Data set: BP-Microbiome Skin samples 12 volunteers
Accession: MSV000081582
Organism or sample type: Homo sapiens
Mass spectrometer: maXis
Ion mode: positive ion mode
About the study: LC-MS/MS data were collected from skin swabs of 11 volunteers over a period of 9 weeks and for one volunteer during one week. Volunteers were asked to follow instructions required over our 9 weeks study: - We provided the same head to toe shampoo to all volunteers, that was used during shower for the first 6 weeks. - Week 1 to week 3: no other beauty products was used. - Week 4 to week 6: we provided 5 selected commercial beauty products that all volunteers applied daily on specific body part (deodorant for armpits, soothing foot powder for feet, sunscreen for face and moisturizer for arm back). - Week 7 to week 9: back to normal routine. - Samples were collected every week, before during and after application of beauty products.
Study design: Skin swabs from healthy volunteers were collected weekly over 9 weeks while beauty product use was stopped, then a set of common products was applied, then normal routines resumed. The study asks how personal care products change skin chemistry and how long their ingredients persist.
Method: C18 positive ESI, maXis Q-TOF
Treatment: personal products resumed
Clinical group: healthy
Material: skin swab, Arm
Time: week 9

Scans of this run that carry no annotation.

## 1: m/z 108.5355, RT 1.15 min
90.9539:999 86.9993:661 74.9934:78

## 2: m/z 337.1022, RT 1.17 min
337.0998:999 149.0987:459 335.2141:445 240.1260:335 285.0758:335 234.8750:274 262.0998:274 275.0491:274 311.0436:274 266.9107:233 118.8757:192 311.7066:116 161.9050:41 211.1773:41

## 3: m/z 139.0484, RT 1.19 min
102.9702:999 139.0470:597 121.0371:558 120.9766:487 102.9473:396 84.9570:318

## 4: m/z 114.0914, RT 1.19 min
114.0949:999 82.5085:454

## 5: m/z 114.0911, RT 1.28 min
114.0914:999 85.0633:163

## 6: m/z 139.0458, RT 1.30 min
102.9693:999 126.0402:583 121.9933:513 95.0488:495 121.0291:477 84.9570:398 122.0504:318

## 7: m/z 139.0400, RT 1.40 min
102.9697:999 116.9631:867 80.9485:707 123.0363:622 98.9823:575 121.0378:537 84.9661:490 120.9788:415

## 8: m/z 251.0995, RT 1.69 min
101.0619:999 155.1375:981 230.0437:895 235.2011:671

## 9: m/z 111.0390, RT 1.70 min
88.0230:999 99.0097:920 100.0313:880 96.0046:855 97.0260:618

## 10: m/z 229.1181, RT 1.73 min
183.1108:999 118.0837:676 147.1124:441 117.0684:306 149.0598:306 116.0693:294 123.0803:270 159.9656:259 169.0521:247 118.9472:241 211.1310:194 182.1504:182 211.0992:170

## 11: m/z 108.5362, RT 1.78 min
98.5110:999 87.0031:424 97.5136:368 99.3406:81

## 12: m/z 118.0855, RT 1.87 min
118.0879:999 89.1092:74

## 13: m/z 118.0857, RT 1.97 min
118.0846:999 101.0001:165

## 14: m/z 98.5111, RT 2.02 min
98.5111:999 87.0050:576

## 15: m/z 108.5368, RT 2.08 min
98.5111:999 97.5146:227 87.0029:194 90.9464:151 98.7946:89 98.5399:52 100.0056:34

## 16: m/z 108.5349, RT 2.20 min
98.5120:999 97.5111:580 99.0141:518 87.0001:400 86.0047:374 86.5032:350 87.5194:325

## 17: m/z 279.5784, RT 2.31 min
211.0531:999 219.0641:999 212.0652:955 176.1004:941 99.0436:912 191.0791:868 260.1468:868 270.1325:825 219.1082:811 159.0769:796 179.0808:753 118.0470:724 148.0568:709 277.0838:709 187.0256:695 225.1553:680 163.1443:651 261.1770:637

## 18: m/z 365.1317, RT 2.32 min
365.1355:999 183.0854:523 295.1489:503 340.1348:496 187.1262:476 302.0259:463 196.0881:456 167.0694:442 251.1424:396 127.1674:382 185.0811:382 329.1851:382 137.0620:369 293.1782:355 153.0473:349 186.0834:309 354.9620:295 129.0620:288

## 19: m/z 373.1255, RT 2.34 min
373.1296:999 318.6629:792 203.1461:560 271.1005:517 358.1565:439 303.0909:422 303.1775:422 353.1926:422 248.9608:370 249.2306:344 235.1128:327 167.0704:319 219.0670:319 247.1761:224 175.1310:198 301.0973:181 355.4116:146

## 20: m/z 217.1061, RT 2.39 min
217.1028:999 129.0552:437 195.0178:341 170.0851:321 165.0491:311 164.1514:286 199.0978:281 111.0771:256 105.0190:251 111.0429:251 149.0162:246 137.0643:241 173.0766:241 181.1217:231 139.0755:181 182.0807:95 195.8125:70 145.8325:30

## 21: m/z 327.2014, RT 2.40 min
133.0905:999 221.1359:930 327.2056:713 89.0595:617 153.0523:582 283.1760:565 309.2269:548 165.0186:539 191.9871:539 116.0722:504 291.0310:504 176.0689:469 177.1100:469 248.0489:469 325.1651:469 197.1223:461 289.1586:461 291.1497:443

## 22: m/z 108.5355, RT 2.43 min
86.0047:999 90.9464:505 86.9994:270

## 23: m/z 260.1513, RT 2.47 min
197.1308:999 243.1369:628 132.0970:583 158.0831:583 258.2619:522 166.1007:507 172.1892:500 245.1353:484 123.0805:462 125.0934:424 206.0980:424 147.0476:416 244.1337:409 225.1227:401 100.0314:386 146.0464:371 207.0981:371 130.0623:363

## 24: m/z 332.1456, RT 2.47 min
149.0629:999 230.1375:553 83.0493:526 113.0703:508 167.0577:500 98.9745:490 172.1307:490 325.6638:490 146.0416:482 164.0370:473 148.0908:375 247.1200:375 182.0836:366 273.0419:366 271.1171:321 259.8681:259 137.0598:232 84.0633:54

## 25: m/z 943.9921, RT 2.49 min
943.9911:999 913.9865:380 354.0715:333 792.2393:315 85.0652:309 143.1064:309 527.0510:309 409.1880:303 612.2393:303 331.1577:297 684.0536:297 641.0056:285 297.1163:268 763.0916:256 884.2543:256 259.0580:250 613.2284:250 645.0889:250

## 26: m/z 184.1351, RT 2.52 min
159.9700:999 97.9681:520 161.0513:366 177.9786:366 167.1077:345 167.0706:309 100.9422:278 97.0673:273 179.9786:258 161.9684:232 160.9656:227 125.0979:196 116.9675:160 166.1878:118

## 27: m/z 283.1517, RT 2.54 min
283.1505:999 267.1544:276 133.1042:255 247.1448:255 151.0544:251 229.0980:251 261.0486:234 244.8780:230 123.0407:226 259.0258:226 109.1040:213 267.0050:201 239.1475:184 265.1437:184 101.0220:176 266.1773:176 95.0855:171 185.1517:171

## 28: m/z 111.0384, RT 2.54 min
99.0120:999 92.9479:915 87.0040:886 97.0291:478 88.0334:267

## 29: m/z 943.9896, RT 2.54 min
943.9889:999 203.0413:425 549.6367:425 738.9789:371 398.7886:311 692.0939:287 221.1171:267 303.0771:257 533.1609:257 506.9505:232 243.1762:228 331.1502:228 603.1970:228 96.9204:223 439.1712:218 594.8721:218 617.1378:218 645.1589:218

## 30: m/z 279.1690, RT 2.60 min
86.0981:999 120.0774:674 166.0865:553 131.0025:462 149.0211:454 244.1537:454 207.1408:447 103.0421:401 90.9748:386 243.1638:386 251.1171:386 216.1375:363 243.1235:348 207.1122:340 101.0559:333 232.1047:303 117.0685:257 191.0763:151
